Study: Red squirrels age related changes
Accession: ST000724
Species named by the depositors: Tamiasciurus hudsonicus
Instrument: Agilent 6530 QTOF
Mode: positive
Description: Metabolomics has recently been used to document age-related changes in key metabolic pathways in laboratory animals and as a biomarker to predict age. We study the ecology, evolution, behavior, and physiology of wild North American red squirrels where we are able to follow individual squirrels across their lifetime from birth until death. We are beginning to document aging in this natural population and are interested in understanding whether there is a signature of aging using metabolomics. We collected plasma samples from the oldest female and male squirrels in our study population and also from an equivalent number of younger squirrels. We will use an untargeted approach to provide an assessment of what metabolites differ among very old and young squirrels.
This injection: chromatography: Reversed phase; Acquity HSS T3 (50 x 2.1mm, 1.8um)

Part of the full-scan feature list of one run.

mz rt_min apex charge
583.255 20.66 4.9e3 -
97.969 20.68 4.6e3 -
398.327 20.69 1.0e4 1
355.228 20.69 4.9e3 -
357.279 20.70 1.8e4 1
373.236 20.71 1.2e4 1
315.232 20.71 3.5e3 -
375.286 20.71 3.4e3 1
282.279 20.72 9.6e3 1
158.998 20.73 9.7e3 -
289.156 20.73 5.7e3 1
172.976 20.77 7.6e3 -
113.964 20.78 3.9e3 -
359.220 20.80 4.3e3 1
579.292 20.81 4.9e3 1
57.071 20.81 3.5e3 -
126.980 20.82 7.9e3 -
249.182 20.82 3.1e3 1
591.314 20.83 4.6e3 1
560.335 20.83 4.9e3 1
562.350 20.84 4.7e3 1
359.224 20.85 3.0e3 -
289.155 20.86 1.3e4 1
267.173 20.86 9.0e3 1
432.312 20.88 2.1e4 1
313.145 20.88 1.2e4 1
244.638 20.88 6.6e3 2
339.249 20.88 6.3e3 -
488.270 20.88 5.0e3 1
414.301 20.88 4.1e3 -
91.055 20.88 3.6e3 -
339.250 20.88 6.1e3 1
351.219 20.91 3.2e3 -
365.212 20.94 8.2e3 1
205.086 20.96 1.1e4 1
579.295 20.97 6.0e3 1
415.315 20.97 3.9e3 -
389.232 20.98 6.4e3 -
315.231 20.98 5.9e3 1
332.263 20.98 5.5e3 -
